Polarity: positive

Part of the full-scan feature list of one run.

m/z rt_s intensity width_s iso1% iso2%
626.303 294 2.5e1 4 - -
607.169 294 1.7e1 6 - -
657.209 295 5.0e1 4 - -
463.124 295 3.2e1 4 - -
706.329 295 2.3e1 3 - -
112.017 295 1.8e1 4 - -
207.071 297 7.5e1 3 - -
567.172 297 5.7e1 3 - -
582.164 297 2.0e1 2 - -
355.122 298 4.1e1 4 - -
596.176 298 2.8e1 7 - -
115.969 299 1.9e1 11 - -
111.986 299 1.9e1 5 - -
700.195 299 6.9e1 3 - -
624.285 299 4.2e1 6 - -
169.982 299 1.9e1 6 - -
534.220 300 2.4e1 5 - -
141.963 301 3.8e1 26 - -
671.199 301 6.9e1 4 35 -
565.159 301 5.6e1 4 - -
493.138 301 4.2e1 3 - -
207.103 301 3.0e1 3 - -
569.825 302 3.6e1 5 - -
209.159 302 2.5e1 3 - -
331.088 302 4.4e1 4 - -
1330.311 302 2.9e1 3 - -
128.956 303 5.8e1 10 - -
341.142 304 2.1e1 2 - -
509.134 305 5.6e1 2 - -
177.062 306 2.9e1 3 - -
145.936 306 1.8e1 5 - -
447.188 306 7.2e1 3 - -
478.118 306 4.7e1 3 - -
127.043 306 3.4e1 3 - -
145.055 306 3.0e1 2 - -
479.125 306 2.9e1 4 - -
838.401 306 2.1e1 3 125 -
597.181 307 2.1e1 3 - -
533.162 307 1.7e1 5 - -
594.275 308 6.1e1 6 - -
552.257 308 4.7e1 3 - -
186.961 309 3.8e1 55 - -
800.192 309 3.0e1 4 - -
640.195 310 3.3e1 3 - -
111.990 310 1.9e1 5 - -
158.006 312 2.4e1 20 - -
503.204 312 4.5e1 3 - -
341.140 312 2.1e1 4 - -
785.208 313 2.1e1 4 - -
743.255 313 2.0e1 5 - -
141.968 314 3.7e1 5 - -
105.037 314 3.3e1 3 - -
778.291 314 3.2e1 3 - -
801.243 314 3.2e1 3 - -
786.218 314 2.1e1 3 57 -
123.045 315 2.2e1 3 - -
112.018 315 2.1e1 37 - -
100.510 316 1.7e1 4 - -
588.086 317 7.2e1 4 - -
1353.331 317 2.0e1 3 - -
592.058 317 6.4e1 6 27 -
354.099 317 4.7e1 4 - -
1242.411 317 2.6e1 4 - -
631.113 317 1.6e1 4 - -
990.211 317 1.6e1 5 - -
428.216 317 1.6e1 3 - -
1531.317 318 7.1e1 3 - -
525.132 318 5.2e1 5 - -
401.161 318 3.1e1 4 - -
1533.315 318 2.9e1 2 - -
101.061 318 2.5e1 3 - -
509.131 318 2.3e1 4 - -
766.309 318 2.0e1 2 - -
522.258 318 7.1e1 5 24 -
633.084 318 3.1e1 4 - -
330.080 318 2.7e1 3 - -
493.346 318 2.1e1 3 - -
999.241 318 1.7e1 5 - -
925.250 319 4.1e1 2 - -
301.079 320 3.6e1 4 - -
507.125 320 2.6e1 5 - -
469.050 320 2.3e1 6 - -
141.962 321 3.0e1 8 - -
801.246 321 1.9e1 5 - -
133.109 321 1.6e1 4 - -
266.064 321 2.4e1 3 - -
149.139 321 2.3e1 3 - -
993.295 321 2.2e1 4 - -
948.468 321 2.0e1 5 - -
817.410 321 1.7e1 3 - -
815.212 323 5.1e1 3 - -
835.272 324 5.2e1 4 55 -
867.283 324 2.5e1 5 - -
520.241 324 4.6e1 9 - -
449.111 324 2.0e1 3 - -
365.203 324 1.6e1 2 - -
130.971 325 6.5e1 74 - -
684.195 326 3.2e1 4 - -
491.126 327 7.5e1 5 - -
685.186 328 5.3e1 3 - -
